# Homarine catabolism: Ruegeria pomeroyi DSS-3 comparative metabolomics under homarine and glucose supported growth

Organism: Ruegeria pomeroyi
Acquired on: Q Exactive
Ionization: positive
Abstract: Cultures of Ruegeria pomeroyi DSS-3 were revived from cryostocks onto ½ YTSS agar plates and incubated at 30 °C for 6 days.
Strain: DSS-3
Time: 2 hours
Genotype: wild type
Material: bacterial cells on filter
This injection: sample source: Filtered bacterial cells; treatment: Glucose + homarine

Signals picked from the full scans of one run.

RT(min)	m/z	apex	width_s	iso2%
0.10	214.089	5.7e7	3	4
0.10	60.045	7.8e6	4	-
0.10	231.116	3.1e6	3	4
0.10	141.000	1.8e6	3	-
0.10	212.074	8.6e5	4	-
0.10	95.050	5.7e5	3	-
0.10	77.039	3.8e5	5	-
0.10	228.069	3.3e5	4	-
0.10	210.058	2.0e5	5	-
0.12	158.027	5.7e6	3	-
0.12	179.093	4.0e6	3	-
0.12	85.040	3.0e6	4	-
0.12	124.087	2.0e6	4	-
0.12	126.066	1.6e6	4	-
0.12	99.056	1.1e6	4	-
0.12	98.072	9.7e5	4	-
0.12	91.055	8.3e5	4	-
0.12	74.061	6.9e5	4	-
0.12	73.040	6.1e5	10	-
0.12	125.071	5.0e5	4	-
0.12	93.022	4.4e5	16	-
0.12	137.082	3.8e5	4	-
0.12	101.060	3.3e5	6	-
0.12	105.045	2.5e5	4	-
0.12	219.047	2.3e5	4	-
0.12	100.087	2.2e5	4	-
0.12	102.092	2.0e5	31	-
0.13	111.092	7.5e5	5	-
0.13	88.076	7.2e5	11	-
0.13	100.113	6.4e5	13	-
0.13	139.123	6.3e5	5	-
0.13	73.077	5.9e5	3	-
0.13	112.051	5.4e5	5	-
0.13	113.108	3.9e5	5	-
0.13	113.071	3.8e5	6	-
0.13	114.092	3.5e5	11	-
0.13	97.077	3.4e5	4	-
0.13	89.035	3.2e5	4	-
0.13	110.072	3.1e5	4	-
0.13	112.087	3.0e5	4	-
0.13	111.056	2.8e5	5	-
0.13	72.081	2.7e5	20	-
0.13	128.082	2.6e5	5	-
0.13	126.103	2.3e5	6	-
0.13	127.087	2.1e5	5	-
0.13	344.316	2.1e5	5	-
0.13	140.082	2.0e5	5	-
0.13	259.148	2.0e5	5	-
0.13	87.092	2.0e5	5	-
0.15	87.056	6.3e5	8	-
0.15	101.071	5.9e5	7	-
0.15	118.065	5.9e5	336	-
0.15	114.066	5.5e5	7	-
0.15	90.092	3.9e5	6	-
0.15	75.056	3.2e5	9	-
0.15	61.040	3.0e5	10	-
0.15	75.100	2.9e5	29	-
0.15	100.051	2.8e5	6	-
0.15	100.076	2.1e5	20	-
0.16	284.197	4.5e5	32	-
0.16	339.264	4.2e5	27	3
0.16	194.085	3.5e5	35	-
0.16	123.100	2.7e5	6	-
0.22	74.097	6.5e6	27	-
0.25	80.050	4.2e5	21	-
0.38	87.056	2.3e5	15	-
0.95	98.072	3.3e5	6	-
1.21	417.228	9.2e5	9	-
1.21	712.337	2.0e5	11	-
1.23	816.422	1.5e6	9	12
1.23	92.037	9.9e5	73	-
1.24	640.317	7.2e6	11	7
1.24	622.306	1.0e6	11	11
1.24	616.462	7.2e5	11	-
1.24	614.446	3.6e5	11	-
1.24	390.222	2.3e5	11	-
1.26	568.296	1.2e8	13	6
1.26	609.323	1.5e6	11	8
1.26	300.198	7.2e5	9	-
1.26	674.505	4.3e5	10	-
1.26	762.413	2.9e5	13	-
1.26	252.166	2.1e5	8	-
1.27	524.270	1.5e6	17	7
1.27	558.421	1.1e6	14	8
1.27	596.327	9.3e5	11	9
1.27	454.337	6.8e5	15	-
1.27	556.406	5.7e5	13	-
1.27	573.251	5.0e5	10	-
1.27	612.322	2.6e5	11	-
1.29	60.045	3.8e5	74	-
1.29	123.100	3.4e5	102	-
1.29	470.333	2.3e5	17	-
1.30	584.292	3.5e5	20	-
1.30	150.128	3.4e5	472	-
1.32	496.275	7.6e5	18	-
1.32	464.213	7.2e5	17	-
1.32	556.296	4.3e5	16	-
1.32	441.325	3.3e5	17	-
1.32	450.234	2.8e5	17	-
1.32	438.306	2.7e5	15	-
1.32	455.340	2.1e5	13	-
1.33	586.270	9.4e5	14	-
1.33	426.305	2.8e5	20	-
1.33	98.072	2.8e5	4	-
1.33	480.243	2.7e5	17	-
1.33	424.290	2.4e5	14	-
1.33	484.347	2.2e5	14	-
1.33	538.286	2.2e5	15	-
1.35	500.379	1.7e6	17	-
1.35	436.218	1.1e6	17	-
1.35	498.364	9.3e5	17	-
1.35	243.183	5.9e5	21	-
1.36	392.191	8.5e6	20	-
1.36	452.249	1.8e6	18	-
1.36	440.322	1.3e6	19	-
1.36	586.306	5.6e5	16	-
1.38	408.223	3.7e6	19	4
1.38	396.295	1.9e6	23	-
1.38	433.218	3.3e5	15	-
1.38	380.264	3.2e5	21	-
1.38	412.290	2.8e5	21	-
1.39	366.248	4.5e5	16	-
1.41	98.072	1.6e6	5	-
1.41	73.077	9.0e5	6	-
1.41	101.071	7.8e5	4	-
1.41	112.087	3.7e5	5	-
1.41	394.196	3.3e5	16	-
1.41	97.077	2.9e5	5	-
1.41	110.072	2.6e5	4	-
1.41	352.233	2.4e5	18	-
1.41	87.056	2.3e5	53	-
1.41	102.067	1.9e5	4	-
1.42	514.286	4.6e6	20	5
1.42	442.337	2.1e6	22	-
1.44	364.196	3.2e6	18	3
1.44	382.280	1.8e6	19	-
1.44	385.299	4.9e5	18	-
1.44	588.287	3.2e5	22	-
1.46	320.170	3.3e7	16	2
1.46	338.253	3.9e6	20	3
1.46	348.202	8.2e5	16	-
1.46	361.197	6.6e5	16	-
1.46	368.263	3.1e5	21	-
1.47	338.217	9.7e5	17	-
1.47	303.144	7.2e5	17	-
1.47	367.269	4.3e5	19	-
1.47	530.280	3.2e5	19	-
1.47	325.205	2.4e5	14	-
1.49	384.295	2.1e6	20	-
1.49	316.212	1.6e6	18	-
1.49	324.238	1.4e6	17	-
1.49	470.260	3.0e5	15	-
1.49	60.064	2.6e5	103	-
1.50	322.222	3.0e5	18	-
1.50	293.138	2.9e5	19	-
1.50	398.275	2.5e5	15	-
1.52	324.202	1.4e6	15	-
1.52	149.023	4.2e5	23	-
1.52	354.249	2.0e5	24	-
1.53	325.241	2.6e5	16	-
1.53	290.160	2.1e5	16	-
1.56	338.181	2.9e6	10	2
1.56	336.165	2.1e5	20	-
1.58	350.217	4.3e5	12	-
1.58	308.243	2.8e5	19	-
1.59	99.044	2.0e6	21	-
1.59	309.227	7.8e5	14	-
1.61	287.149	7.3e5	13	-
1.61	326.253	4.1e5	16	-
1.61	340.233	2.7e5	16	-
1.61	327.141	2.5e5	11	-
1.61	396.223	2.1e5	16	-
1.62	322.186	6.3e5	13	-
1.62	220.146	4.2e5	16	31
1.62	370.207	2.0e5	13	-
1.64	249.133	2.9e6	10	-
1.64	230.175	3.4e5	16	-
1.65	266.160	4.8e6	13	2
1.65	251.185	3.5e5	12	-
1.65	322.149	2.2e5	11	-
1.67	460.275	3.1e5	14	-
1.67	228.196	2.4e5	46	-
1.67	244.191	2.0e5	14	-
1.68	163.133	4.8e5	14	-
1.68	229.107	2.3e5	16	-
1.68	352.160	2.2e5	12	-
1.72	240.144	5.9e5	9	-
1.72	171.149	4.0e5	14	-
1.72	223.117	3.9e5	9	-
1.72	195.123	3.3e5	10	-
1.72	476.307	2.3e5	15	-
1.76	432.280	3.5e5	14	-
1.80	99.092	5.2e5	10	-
1.83	156.138	4.8e5	11	-
1.83	388.254	3.9e5	13	-
1.83	114.092	2.6e5	98	-
1.84	284.170	4.0e5	11	-
1.84	344.228	3.8e5	11	-
1.84	267.144	2.9e5	10	-
1.89	190.032	2.0e5	10	-
1.91	184.170	1.0e6	18	-
1.92	300.202	3.3e5	10	-
1.94	98.072	4.5e5	4	-
1.94	73.077	3.5e5	4	-
1.94	101.071	2.8e5	4	-
1.97	272.185	3.0e5	22	-
2.02	239.149	2.9e5	8	-
2.02	151.091	2.4e5	8	-
2.06	100.076	3.8e5	9	-
2.09	240.087	2.0e5	9	-
2.11	102.092	7.9e5	15	-
2.13	195.123	1.4e7	6	1
2.13	114.092	5.8e6	7	-
2.13	212.149	2.5e6	6	1
2.13	133.086	3.5e5	7	-
2.13	177.112	3.0e5	6	-
2.13	130.086	2.8e5	11	-
2.14	246.206	2.7e5	13	-
2.14	312.201	2.1e5	16	-
2.17	284.134	2.2e5	6	-
2.17	110.060	2.1e5	9	-
2.17	138.091	2.1e5	14	-
2.19	98.072	6.1e5	4	-
2.19	73.077	2.3e5	4	-
2.19	112.087	2.1e5	4	-
2.20	239.139	8.0e5	9	-
2.24	202.180	4.4e6	7	1
2.24	284.170	2.5e6	4	2
2.24	151.096	1.5e6	4	-
2.24	267.144	1.2e6	4	-
2.24	168.123	7.7e5	4	16
2.24	249.133	4.4e5	4	-
2.24	135.097	2.8e5	8	-
2.24	872.332	2.5e5	8	-
2.24	264.108	2.4e5	4	-
2.24	90.055	2.0e5	4	-
2.25	100.076	6.6e5	9	-
2.25	314.185	3.2e5	5	-
2.25	132.102	2.0e5	7	-
2.27	206.139	2.7e5	8	-
2.27	86.061	2.2e5	49	-
2.31	118.086	2.3e6	335	-
2.34	104.071	2.5e6	237	-
2.42	200.237	1.3e6	49	-
2.45	60.045	2.4e5	133	-
2.64	98.072	1.0e6	4	-
2.64	73.077	6.4e5	4	-
2.64	101.071	6.2e5	4	-
2.64	112.087	3.4e5	4	-
2.64	140.082	3.2e5	4	-
2.64	110.072	2.3e5	4	-
2.64	97.076	2.2e5	4	-
2.75	98.072	8.4e5	4	-
2.75	112.087	3.9e5	4	-
2.75	110.072	3.6e5	4	-
2.75	97.076	3.5e5	4	-
2.75	122.071	3.0e5	4	-
2.75	140.082	2.5e5	4	-
2.75	124.087	2.4e5	4	-
2.80	123.055	7.6e5	21	-
2.91	98.072	2.8e5	4	-
3.11	234.077	8.3e5	27	6
3.25	98.072	2.2e6	3	-
3.25	73.077	1.1e6	3	-
3.25	112.087	9.9e5	3	-
3.25	101.071	9.7e5	3	-
3.25	110.072	6.7e5	4	-
3.25	140.082	6.7e5	4	-
3.25	122.071	4.9e5	4	-
3.25	124.087	4.4e5	4	-
3.25	151.098	3.5e5	4	-
3.25	136.087	3.4e5	4	-
3.25	126.066	3.3e5	4	-
3.25	154.097	2.9e5	5	-
3.25	125.082	2.8e5	5	-
3.25	102.067	2.5e5	4	-
3.25	85.077	2.4e5	4	-
3.25	95.061	2.3e5	16	-
3.25	167.093	2.0e5	4	-
3.25	117.066	2.0e5	3	-
3.25	139.098	2.0e5	6	-
3.53	171.084	2.3e6	17	-
3.55	153.074	1.2e6	17	-
3.58	124.039	7.3e5	31	-
3.69	170.081	1.6e6	15	-
3.72	152.071	2.2e5	13	-
3.74	178.123	2.3e5	294	-
3.99	98.072	9.9e5	3	-
3.99	112.087	4.3e5	3	-
3.99	73.077	3.3e5	4	-
3.99	110.072	3.3e5	3	-
3.99	101.071	3.2e5	4	-
3.99	97.076	3.2e5	3	-
3.99	140.082	3.0e5	3	-
3.99	137.082	2.8e5	4	-
3.99	122.071	2.3e5	3	-
4.04	123.100	2.8e5	192	-
4.09	98.072	4.1e5	4	-
4.17	130.159	4.3e6	9	-
4.17	181.127	1.6e6	9	-
4.17	164.101	4.0e5	9	-
4.17	144.175	2.9e5	10	-
4.32	98.072	8.9e5	4	-
4.32	73.077	4.4e5	4	-
4.32	101.071	3.8e5	4	-
4.32	112.087	3.4e5	4	-
4.32	140.082	2.8e5	4	-
4.32	97.076	2.3e5	4	-
4.50	85.077	2.0e5	4	-
4.58	98.072	6.5e5	4	-
4.58	73.077	3.7e5	4	-
4.58	101.071	3.5e5	4	-
4.58	383.153	2.6e5	46	5
4.58	112.087	2.5e5	4	-
4.59	88.076	3.9e5	16	-
4.78	98.072	3.6e5	4	-
4.94	268.104	2.9e6	30	-
4.96	144.138	2.5e5	24	-
4.99	166.080	4.0e5	43	-
5.11	136.062	3.4e6	23	-
5.32	60.045	2.1e5	46	-
5.55	120.081	1.4e6	23	-
5.57	92.037	1.0e6	246	-
5.62	60.045	2.4e5	16	-
5.62	60.064	2.2e5	79	-
5.63	143.083	5.0e5	7	-
5.68	166.086	2.0e6	38	-
5.68	178.159	2.5e5	397	-
5.68	142.122	2.3e5	5	-
5.68	147.092	2.0e5	397	-
5.71	120.081	1.2e6	17	-
5.74	174.136	3.3e5	35	-
5.76	276.196	8.3e5	375	-
5.79	83.061	3.2e6	606	-
5.79	143.083	1.4e6	9	-
5.79	97.084	5.2e5	9	-
5.81	136.112	4.9e5	445	-
5.84	74.097	1.2e6	332	-
5.84	98.072	7.1e5	5	-
5.84	112.087	4.0e5	4	-
5.84	95.061	2.8e5	25	-
5.84	72.081	2.6e5	10	-
5.84	112.062	2.4e5	11	-
5.84	110.072	2.3e5	5	-
5.84	97.076	2.1e5	4	-
5.85	118.065	6.1e5	64	-
5.85	100.076	2.0e5	274	-
5.87	143.083	1.8e6	5	-
5.90	97.084	7.1e5	6	-
5.93	142.077	4.5e6	17	-
5.93	161.107	2.1e5	308	-
6.01	97.084	9.6e5	7	-
6.03	142.080	3.8e7	16	-
6.03	122.097	3.4e6	470	-
6.03	199.127	3.4e6	24	-
6.03	200.134	1.1e6	24	-
6.03	98.091	3.2e5	25	-
6.04	141.074	1.2e8	27	-
6.04	138.055	2.0e5	26	-
6.04	95.024	2.0e5	79	-
6.06	142.071	6.2e5	22	-
6.07	140.068	5.3e5	27	-
6.09	142.080	3.5e7	11	-
6.09	143.078	7.0e5	25	-
6.10	92.037	1.1e6	258	-
6.20	261.121	2.0e5	154	-
6.32	98.072	3.0e5	6	-
6.36	61.040	7.5e5	17	-
6.60	98.072	1.1e6	4	-
6.60	73.077	8.0e5	4	-
6.60	101.071	6.5e5	4	-
6.60	112.087	3.9e5	4	-
6.60	97.076	2.9e5	4	-
6.60	199.127	2.0e5	4	-
6.60	140.082	2.0e5	4	-
6.68	123.100	2.1e5	49	-
6.74	101.071	1.2e7	3	-
6.74	73.077	1.0e7	3	-
6.74	98.072	9.9e6	3	-
6.74	141.074	9.2e6	4	2
6.74	97.076	4.7e6	3	-
6.74	112.087	4.1e6	3	-
6.74	142.080	3.1e6	4	-
6.74	140.082	2.3e6	3	-
6.74	110.072	2.2e6	3	-
6.74	124.087	1.7e6	3	-
6.74	102.067	1.7e6	3	-
6.74	199.127	1.5e6	3	-
6.74	85.077	1.5e6	4	-
6.74	117.066	1.3e6	3	-
6.74	154.097	1.2e6	3	-
6.74	89.071	1.2e6	4	-
6.74	103.087	1.2e6	4	-
6.74	115.087	1.1e6	3	-
6.74	145.097	1.1e6	4	-
6.74	122.071	1.0e6	3	-
6.74	151.098	9.8e5	3	-
6.74	113.071	9.2e5	4	-
6.74	136.087	9.2e5	3	-
6.74	126.066	9.1e5	4	-
